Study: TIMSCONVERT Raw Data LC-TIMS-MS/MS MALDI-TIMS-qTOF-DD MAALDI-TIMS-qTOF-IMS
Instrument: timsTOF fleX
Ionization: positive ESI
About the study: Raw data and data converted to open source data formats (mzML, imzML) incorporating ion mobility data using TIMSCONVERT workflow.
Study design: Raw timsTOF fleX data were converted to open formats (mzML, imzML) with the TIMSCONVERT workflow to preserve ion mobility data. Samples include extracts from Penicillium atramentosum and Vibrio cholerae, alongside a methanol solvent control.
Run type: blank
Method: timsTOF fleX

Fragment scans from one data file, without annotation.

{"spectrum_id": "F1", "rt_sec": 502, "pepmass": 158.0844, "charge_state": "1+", "Mz": [101.0375,103.0520,103.0585,113.0398,114.0502,115.0582,116.0690,118.0764,130.0653,130.0725,131.0620,140.0505,142.0511,142.0568,143.0625,143.0757,158.0820,158.0880], "int": [32,52,30,5,42,67,23,19,41,37,33,45,35,40,23,21,28,100]}

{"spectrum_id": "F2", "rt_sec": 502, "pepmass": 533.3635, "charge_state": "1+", "Mz": [99.0443,122.1078,237.2280,369.1877,369.1907,415.2417,446.1263,456.0237,491.0414,491.0625,509.0628,514.3139,533.3629,533.3665,533.3702], "int": [32,18,34,38,25,35,24,30,18,24,28,18,29,100,32]}

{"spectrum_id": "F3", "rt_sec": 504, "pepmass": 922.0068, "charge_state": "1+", "Mz": [204.0896,233.0529,710.5633,732.5853,740.4979,756.5377,759.3481,771.3223,783.3812,792.5324,796.6261,804.5851,811.4533,857.6575,859.8155,876.6107,920.2702,921.9968,922.0016,922.0064,922.0112,922.0160], "int": [20,13,11,10,11,8,11,10,9,14,6,10,11,15,11,9,15,14,47,100,64,26]}

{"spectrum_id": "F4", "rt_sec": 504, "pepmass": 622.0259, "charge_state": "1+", "Mz": [103.0071,164.9624,248.9850,504.6974,522.6330,523.6016,546.6265,578.5086,607.5766,622.0270,622.0309,622.0349], "int": [5,5,7,6,3,7,9,6,8,59,46,100]}

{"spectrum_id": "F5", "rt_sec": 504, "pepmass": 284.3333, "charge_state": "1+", "Mz": [284.1289,284.3074,284.3260,284.3313,284.3340,284.3367,284.3393], "int": [1,3,17,74,62,100,15]}

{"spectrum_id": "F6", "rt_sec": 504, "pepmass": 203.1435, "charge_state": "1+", "Mz": [104.0636,105.0719,115.0531,115.0548,115.0565,117.0723,119.0865,142.0775,145.1035,153.0698,155.0882,155.0902,155.0921,156.0915,157.1020,170.1105,185.1342,185.1363,185.1385,185.1428,203.1448,203.1470], "int": [16,18,13,16,20,18,16,17,15,19,44,20,20,24,13,14,20,27,16,14,100,19]}

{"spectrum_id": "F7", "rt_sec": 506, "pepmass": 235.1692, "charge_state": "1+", "Mz": [103.0552,109.0682,138.0269,147.1225,149.0976,165.1309,175.1119,175.1182,179.1098,179.1119,180.1179,235.1709], "int": [18,17,5,14,11,14,8,11,27,19,10,100]}

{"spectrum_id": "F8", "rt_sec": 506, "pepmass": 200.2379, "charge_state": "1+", "Mz": [108.0440,116.1439,116.1456,116.1473,117.1509,200.2385,200.2407], "int": [5,24,6,4,6,100,88]}

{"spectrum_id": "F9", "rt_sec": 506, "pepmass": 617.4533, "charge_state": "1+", "Mz": [121.1023,121.1058,133.0888,133.0906,141.1673,175.0994,224.1745,337.3817,357.1511,367.2257,522.0298,537.1359,581.3323,581.3361,582.3348,582.3386,582.3424,582.3615,599.4359,599.4436,599.4475,615.3881], "int": [41,52,100,74,46,52,38,50,41,43,39,43,77,52,81,41,45,39,75,51,58,43]}

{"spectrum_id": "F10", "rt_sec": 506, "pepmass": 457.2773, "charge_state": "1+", "Mz": [112.9961,158.0741,223.0992,344.9941,416.9695,430.0883,445.1188,457.2731,457.2765,457.2798,457.2832], "int": [6,1,5,5,3,5,4,26,23,66,100]}

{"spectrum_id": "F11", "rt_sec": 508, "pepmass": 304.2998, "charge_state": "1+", "Mz": [96.9745,212.2379,213.2428,304.2979,304.3006,304.3034], "int": [1,11,8,20,14,100]}

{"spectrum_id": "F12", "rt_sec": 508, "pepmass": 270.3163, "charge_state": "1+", "Mz": [102.1301,186.2238,186.2259,211.2054,270.3165,270.3191], "int": [1,2,1,1,47,100]}

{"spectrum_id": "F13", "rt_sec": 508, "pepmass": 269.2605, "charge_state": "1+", "Mz": [114.1312,184.2043,186.2216,186.2238,186.2259,186.2281,186.2302,187.1522], "int": [39,24,32,100,42,33,14,42]}

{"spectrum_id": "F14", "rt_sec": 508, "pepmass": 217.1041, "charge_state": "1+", "Mz": [97.9934,116.9355,116.9748,120.9424,133.9342,147.1129,152.9505,156.9654,173.0831,174.9593,189.0877,217.1046,217.1069], "int": [19,25,20,24,26,28,10,10,34,10,22,75,100]}

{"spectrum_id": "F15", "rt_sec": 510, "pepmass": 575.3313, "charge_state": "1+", "Mz": [299.1648,300.1660,301.1716,317.1723], "int": [100,22,4,6]}

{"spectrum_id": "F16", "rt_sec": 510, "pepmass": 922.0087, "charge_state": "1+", "Mz": [136.0751,662.7999,683.6489,749.5559,780.5045,790.4340,811.3768,851.2829,887.6121,906.1207,922.0016,922.0064,922.0112,922.0160,922.0208], "int": [21,9,14,20,16,9,4,9,4,10,15,100,55,31,54]}

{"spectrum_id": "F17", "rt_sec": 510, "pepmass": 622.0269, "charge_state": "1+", "Mz": [182.9732,228.9746,294.2109,346.1927,409.7023,434.7973,468.6635,622.0231,622.0270,622.0309,622.0349], "int": [10,9,6,19,6,9,3,57,59,46,100]}

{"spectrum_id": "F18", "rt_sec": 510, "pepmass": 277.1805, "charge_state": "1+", "Mz": [107.0526,107.0869,115.0565,116.0639,129.0705,130.0743,130.0851,131.0855,144.1001,147.0842,157.1040,161.0985,183.1164,183.1207,201.1317,235.1709,235.1734,235.1976,236.1777,247.1332,277.1797,277.1823], "int": [5,6,6,7,5,6,6,12,5,5,5,5,6,6,8,100,34,5,5,8,45,89]}

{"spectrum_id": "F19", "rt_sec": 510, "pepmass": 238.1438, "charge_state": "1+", "Mz": [105.0719,106.0689,115.0565,119.0744,120.0836,122.0624,128.0510,131.0747,132.0825,133.0906,144.0812,144.0850,164.0725,164.0746,182.0807,182.0829,182.0850,182.0871,183.0886,238.1416,238.1441,238.1465], "int": [21,17,18,20,27,33,17,25,24,14,21,16,14,38,41,49,100,25,16,17,40,99]}

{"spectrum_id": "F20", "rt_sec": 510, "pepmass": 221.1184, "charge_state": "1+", "Mz": [105.0703,106.0754,107.0509,109.1045,115.0582,119.0520,121.0640,121.0658,133.1034,137.0613,137.0631,143.0870,145.0654,145.0673,146.0740,149.0610,179.1077,179.1098,179.1119,180.1136,221.1186,221.1209], "int": [6,4,6,4,4,5,4,3,7,13,8,3,3,6,5,4,11,16,4,5,100,66]}

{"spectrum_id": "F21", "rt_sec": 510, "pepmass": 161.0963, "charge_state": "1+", "Mz": [101.0406,102.0471,103.0552,105.0476,105.0719,107.0509,115.0548,115.0582,116.0656,117.0723,121.0658,127.0569,128.0635,131.0512,132.0571,133.0669,133.1015,133.1052,145.0654,146.0702,146.0759,161.0985], "int": [4,7,37,3,10,4,11,11,4,12,19,13,10,22,3,4,8,6,10,4,13,100]}

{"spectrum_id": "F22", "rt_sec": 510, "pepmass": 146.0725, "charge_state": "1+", "Mz": [101.0422,102.0471,103.0552,105.0331,105.0444,115.0548,116.0588,116.0639,117.0569,117.0723,118.0747,119.0503,126.0507,127.0551,128.0618,129.0705,131.0512,132.0553,146.0740], "int": [7,15,21,4,11,100,18,15,7,28,6,5,14,29,5,7,82,7,30]}

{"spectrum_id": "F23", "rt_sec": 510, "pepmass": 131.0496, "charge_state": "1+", "Mz": [103.0536,103.0552,129.0652,131.0493,131.0512], "int": [17,34,21,61,100]}

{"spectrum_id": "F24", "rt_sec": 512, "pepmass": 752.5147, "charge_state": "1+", "Mz": [117.0911,121.0658,133.0870,133.0888,133.0906,135.0944,147.0861,149.0976,163.0782,165.0923,165.0943,429.2497,574.0399,590.0710,610.1931,628.0004,712.9495,735.4881,735.4966,752.5095,752.5138,752.5181], "int": [2,15,24,17,13,21,10,19,17,5,12,15,6,13,11,9,13,9,36,50,100,48]}

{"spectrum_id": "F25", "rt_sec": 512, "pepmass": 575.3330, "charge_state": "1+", "Mz": [109.1012,299.1621,299.1648,299.1675,300.1660,300.1688,300.1715,317.1751,317.1779,318.1778], "int": [6,23,100,36,6,16,4,9,11,5]}

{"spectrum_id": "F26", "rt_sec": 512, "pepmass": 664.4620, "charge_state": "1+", "Mz": [121.0623,121.0640,121.0658,121.0693,133.0851,133.0888,133.0906,147.0842,149.0976,149.0996,167.1494,191.1075,647.4302,647.4423,647.4463,648.4399,648.4439,648.4479,664.4567,664.4608,664.4648,664.4689], "int": [6,9,9,6,7,7,6,7,8,9,5,5,7,15,5,4,6,8,33,50,100,72]}

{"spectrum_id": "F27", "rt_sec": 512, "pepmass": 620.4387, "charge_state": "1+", "Mz": [121.0640,121.0675,121.0762,122.0676,133.0870,133.0888,147.0823,177.1168,233.1928,575.0815,603.4043,603.4081,603.4120,603.4160,603.4198,603.4237,604.4139,620.4318,620.4357,620.4397,620.4436,620.4476], "int": [4,7,5,9,6,15,11,6,7,4,4,17,8,11,11,4,4,25,27,100,91,20]}

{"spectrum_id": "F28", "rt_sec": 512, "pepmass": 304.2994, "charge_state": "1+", "Mz": [119.0865,304.2951,304.3006,304.3034], "int": [7,15,58,100]}

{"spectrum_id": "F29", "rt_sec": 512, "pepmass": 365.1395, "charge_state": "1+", "Mz": [105.0347,141.0078,141.0716,147.0823,189.0812,198.0909,276.2386,301.2210,308.0196,329.2173,365.1392,365.1422], "int": [6,6,8,11,8,11,5,4,15,6,100,39]}

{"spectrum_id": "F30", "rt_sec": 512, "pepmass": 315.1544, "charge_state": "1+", "Mz": [123.0596,147.0823,259.0971,271.0965,273.1873,299.2085,315.1520,315.1576], "int": [50,40,46,35,32,17,100,84]}

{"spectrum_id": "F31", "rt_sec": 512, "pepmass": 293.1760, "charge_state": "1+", "Mz": [107.0509,111.0443,111.0460,121.0293,151.0820,177.0915,181.0501,181.0523,181.0544,209.1184,209.1207,209.1230,210.1205,219.1023,219.1047,237.1136,237.1161,237.1185,238.1172,238.1197,293.1764,293.1791], "int": [9,19,13,8,7,7,10,17,12,43,24,19,15,6,8,57,100,15,16,9,30,43]}

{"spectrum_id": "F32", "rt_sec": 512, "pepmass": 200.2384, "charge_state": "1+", "Mz": [116.1439,116.1456,116.1473,117.1475,200.2385,200.2407], "int": [9,13,4,3,52,100]}

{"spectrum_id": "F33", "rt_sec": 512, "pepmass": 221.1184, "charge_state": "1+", "Mz": [95.0837,105.0703,105.0735,108.0900,119.0865,121.0675,121.0693,123.1192,128.0635,131.0530,133.1034,135.0852,136.0530,137.0631,160.0912,179.1077,179.1098,179.1119,179.1140,221.1162,221.1186,221.1209], "int": [9,8,9,8,8,8,13,8,8,10,11,10,9,8,11,19,17,13,7,42,100,80]}

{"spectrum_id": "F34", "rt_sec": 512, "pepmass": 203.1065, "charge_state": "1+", "Mz": [105.0719,115.0565,117.0723,128.0635,128.0653,131.0530,141.0697,142.0756,145.0635,145.0654,145.0673,147.0670,155.0882,159.0810,161.0985,161.1025,175.0743,185.1342,185.1385,188.0873,203.1042,203.1087], "int": [39,40,30,31,79,31,31,24,37,44,49,28,35,26,66,30,34,41,25,30,26,100]}

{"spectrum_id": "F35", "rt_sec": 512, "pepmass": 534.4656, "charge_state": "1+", "Mz": [111.0943,227.1823,259.0997,407.1825,424.1867,425.1832,453.1732,469.0741,473.0630,482.1422,488.0834,493.0921,499.3651,514.0845,534.4619,534.4729], "int": [30,35,41,36,27,31,19,38,5,45,30,26,20,25,43,100]}

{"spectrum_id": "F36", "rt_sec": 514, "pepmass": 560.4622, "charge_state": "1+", "Mz": [107.0640,110.0623,111.0460,114.0569,126.0560,146.0816,147.0861,164.0948,220.1351,459.1268,477.1412,479.1350,494.1103,542.4521,542.4595,542.4669,560.4570,560.4607,560.4644,560.4682], "int": [11,14,9,22,16,45,15,11,15,11,5,10,12,24,14,8,13,100,40,84]}

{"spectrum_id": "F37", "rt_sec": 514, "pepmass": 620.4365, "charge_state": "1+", "Mz": [121.0623,121.0675,133.0870,135.0815,135.0833,135.1164,147.0842,150.1027,165.0923,165.0963,211.1366,321.2435,365.2721,440.2910,559.3912,568.9475,603.4081,603.4160,603.4198,620.4357,620.4397,620.4436], "int": [14,6,8,15,9,8,9,7,8,12,11,9,9,10,11,12,17,9,8,70,100,22]}

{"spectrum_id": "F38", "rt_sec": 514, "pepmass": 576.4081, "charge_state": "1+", "Mz": [121.0658,133.0888,135.1164,148.1075,155.1433,159.1149,166.0968,209.1161,221.1397,233.1952,247.2078,277.2165,278.2225,543.0302,559.3838,559.3912,559.4510,560.3896,576.4048,576.4087,576.4125,576.4163], "int": [6,9,7,11,8,10,7,12,7,8,7,5,5,7,27,5,7,15,20,44,100,56]}

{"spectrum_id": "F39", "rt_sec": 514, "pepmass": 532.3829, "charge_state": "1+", "Mz": [121.0658,133.0870,147.0804,147.0823,165.0943,209.1184,321.2464,403.2285,403.2381,404.2351,515.3537,515.3573,515.3609,515.3645,515.3680,516.3515,516.3587,516.3622,516.3766,532.3816,532.3853,532.3889], "int": [11,17,15,20,10,10,10,17,14,10,31,73,27,21,11,13,12,26,13,56,100,33]}

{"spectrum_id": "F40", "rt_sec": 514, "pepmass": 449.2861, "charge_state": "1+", "Mz": [98.0341,111.0426,113.9776,121.1058,199.0751,243.1671,307.0330,367.0289,368.2470,384.1630,387.1608,427.3006,449.2860,449.2894,449.2928], "int": [6,6,7,5,6,4,6,1,4,4,7,5,100,50,93]}

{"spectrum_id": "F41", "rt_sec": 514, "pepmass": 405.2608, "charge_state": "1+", "Mz": [111.0077,323.1923,323.2008,325.1726,351.2980,364.6924,405.2556,405.2620,405.2652], "int": [4,6,3,2,5,1,16,100,46]}

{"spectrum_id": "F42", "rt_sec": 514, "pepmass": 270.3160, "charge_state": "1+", "Mz": [186.2238,186.2259,270.3165,270.3191], "int": [8,3,47,100]}

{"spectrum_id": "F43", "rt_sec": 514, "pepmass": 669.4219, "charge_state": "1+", "Mz": [113.0617,125.0998,245.1795,320.2332,398.2809,483.2983,497.0230,510.2008,568.0545,577.3993,586.0206,586.3687,589.7371,596.0321,603.9517,630.9423,646.0156,649.3174,669.4193,669.4315], "int": [24,40,24,21,19,21,14,16,6,7,23,23,31,18,35,25,15,11,100,31]}

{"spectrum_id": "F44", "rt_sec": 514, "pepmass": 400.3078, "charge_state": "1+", "Mz": [99.0789,119.0503,121.0310,121.0658,121.0675,129.0723,133.0851,133.0888,135.0815,141.1297,161.1005,165.0963,166.0948,271.1564,271.1590,271.1616,272.1591,272.1670,317.1442,383.2715,383.2869,384.2869], "int": [8,7,9,8,15,9,10,14,9,10,7,16,10,100,52,15,7,8,8,10,9,12]}

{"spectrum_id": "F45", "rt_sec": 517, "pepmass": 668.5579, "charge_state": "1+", "Mz": [270.1736,270.3139,270.3191,271.3229,629.1058], "int": [15,76,100,24,5]}

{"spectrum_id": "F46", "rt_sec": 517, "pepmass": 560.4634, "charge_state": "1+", "Mz": [98.0748,99.0569,99.1198,111.0476,146.0816,146.0836,203.1087,240.1626,477.0998,477.1447,481.0879,483.1107,504.1366,512.0264,518.0478,519.1346,521.0987,537.2714,555.2838,560.4607,560.4644,560.4682], "int": [13,15,17,20,13,17,18,18,13,19,17,13,14,12,16,12,14,14,15,63,100,39]}

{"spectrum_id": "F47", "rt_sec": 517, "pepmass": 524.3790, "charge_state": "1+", "Mz": [101.0565,101.0597,101.0613,101.0629,102.0646,173.1185,173.1206,239.0277,245.1771,245.1795,473.1764,508.2716], "int": [31,100,20,84,44,64,84,25,19,18,14,13]}

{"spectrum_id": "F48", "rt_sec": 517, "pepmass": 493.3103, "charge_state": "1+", "Mz": [116.0435,184.1143,193.1248,381.1860,420.0342,493.3097,493.3132,493.3167], "int": [13,6,16,15,7,32,100,31]}

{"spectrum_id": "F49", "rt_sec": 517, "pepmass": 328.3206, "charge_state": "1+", "Mz": [104.0732,328.3233], "int": [7,100]}

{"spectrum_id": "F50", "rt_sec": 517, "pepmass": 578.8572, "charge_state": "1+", "Mz": [102.0694,105.0687,105.0703,105.0719,105.0735,106.0738,131.0873,156.0935,221.1444,226.1307,231.1582,300.1715,308.7633,317.7044,335.1966,374.2207,386.2440,474.7899,477.2758,511.3044,526.8320,571.4153], "int": [69,66,47,100,51,54,37,43,33,34,52,36,33,43,34,32,32,43,35,39,34,46]}

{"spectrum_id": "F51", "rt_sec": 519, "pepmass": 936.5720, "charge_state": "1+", "Mz": [105.0703,105.0719,105.0784,121.0658,131.0711,131.0873,133.0870,133.0888,147.0823,147.0842,150.0988,177.1147,191.1118,225.1290,919.5609,934.5389,936.5594,936.5642,936.5690,936.5739,936.5787,936.5836], "int": [43,38,13,22,17,13,100,49,14,17,13,18,10,10,10,9,15,23,48,41,28,22]}

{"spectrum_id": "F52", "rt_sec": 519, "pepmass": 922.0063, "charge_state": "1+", "Mz": [328.1515,474.9449,483.2844,589.8408,667.5643,682.4305,747.5930,758.5167,762.6307,778.4265,816.3990,816.4848,823.2721,824.5376,880.3249,921.9968,922.0016,922.0064,922.0112,922.0160], "int": [10,15,7,17,5,16,2,5,13,2,10,8,11,3,10,30,33,100,66,22]}

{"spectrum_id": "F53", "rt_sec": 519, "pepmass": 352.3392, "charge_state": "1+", "Mz": [99.0616,115.0921,115.0955,129.1136,147.1225,155.1807,185.1729,203.1831,311.3148,311.3176,311.3204,312.3110,312.3166,312.3194,329.3234,329.3291,330.3307], "int": [26,30,28,45,43,19,24,25,41,100,22,45,25,24,27,29,13]}

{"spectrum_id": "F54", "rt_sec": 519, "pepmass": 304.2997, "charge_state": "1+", "Mz": [213.2428,304.3006,304.3034], "int": [5,100,77]}

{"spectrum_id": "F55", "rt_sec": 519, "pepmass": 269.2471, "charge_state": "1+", "Mz": [95.0868,109.1028,109.1127,111.0826,111.1159,111.1176,111.1192,111.1209,113.0970,121.1040,124.1189,126.1394,138.1346,138.1364,140.1141,144.0963,149.1382,151.1481,163.1508,186.8281,210.1939,227.0632], "int": [29,100,40,43,34,37,37,30,29,30,28,35,52,32,30,36,30,38,31,49,35,27]}

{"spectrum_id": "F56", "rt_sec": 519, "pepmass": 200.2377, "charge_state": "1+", "Mz": [116.1439,116.1456,116.1473,117.1475,200.2385,200.2407], "int": [3,2,3,3,70,100]}

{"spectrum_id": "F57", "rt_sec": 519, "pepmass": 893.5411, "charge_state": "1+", "Mz": [105.0719,107.0754,113.0617,121.0658,131.0711,133.0851,133.0888,134.0879,147.0823,149.0996,173.0998,175.1015,177.1147,181.1012,221.1444,223.1110,225.1337,226.1307,358.2061,694.1258,893.5352,893.5541], "int": [100,14,10,18,10,54,45,12,34,12,7,8,24,8,10,10,17,8,7,8,23,41]}

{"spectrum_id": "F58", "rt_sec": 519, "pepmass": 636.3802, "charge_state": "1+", "Mz": [105.0703,105.0719,105.0735,105.0752,106.0738,106.0754,121.0658,121.0693,173.0998,221.1421,243.1572,464.7887,575.8435,584.3462,630.3708,634.3645,634.3725,634.3765,634.3804,634.8701,634.8741,634.8781], "int": [57,100,25,19,19,34,15,23,14,12,11,14,14,14,11,15,27,31,18,13,44,36]}

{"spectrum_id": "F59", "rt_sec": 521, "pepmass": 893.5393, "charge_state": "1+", "Mz": [105.0719,106.0754,121.0658,131.0711,131.0873,133.0888,133.0924,133.1034,135.1017,147.0804,149.0938,177.1168,223.1134,225.1243,637.3691,682.4099,691.3807,835.9666,861.0578,875.5162,876.5218,893.5352], "int": [100,18,13,11,21,85,12,12,8,13,9,21,8,11,10,8,9,7,12,13,9,36]}

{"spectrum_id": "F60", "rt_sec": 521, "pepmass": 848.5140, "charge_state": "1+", "Mz": [101.0962,105.0719,105.8997,106.0738,113.0600,115.0786,117.0911,121.0658,131.0711,131.0873,133.0870,147.0823,149.0957,225.1266,833.4828,848.5141,848.5233], "int": [8,100,5,7,8,8,5,34,8,7,45,26,20,7,5,65,78]}

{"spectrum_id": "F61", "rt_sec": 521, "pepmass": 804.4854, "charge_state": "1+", "Mz": [103.0568,105.0703,105.0719,105.0735,106.0738,121.0658,121.0675,131.0729,133.0870,133.0888,133.0906,147.0823,147.0842,148.0825,149.0976,177.1168,181.1033,225.1290,787.4645,804.4865,804.4909,804.4954], "int": [4,56,39,26,5,11,8,3,9,42,8,16,8,4,12,3,4,4,3,23,100,43]}

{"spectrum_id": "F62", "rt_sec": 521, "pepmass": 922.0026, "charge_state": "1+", "Mz": [227.9260,579.3870,740.8678,761.4485,774.8549,784.8902,868.3953,917.4296,922.0064,922.0112,922.0160], "int": [11,16,16,8,2,6,20,9,35,36,100]}

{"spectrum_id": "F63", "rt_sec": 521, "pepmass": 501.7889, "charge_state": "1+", "Mz": [103.0568,105.0687,105.0703,105.0719,106.0705,106.0738,106.0754,127.0765,132.0607,133.0888,147.0804,149.0996,186.0836,264.1529,269.0475,297.1701,308.1693,428.1078,439.1213,460.8383,500.2094,501.7940], "int": [5,21,99,100,5,7,10,6,7,8,6,6,7,6,5,6,7,5,7,5,6,10]}
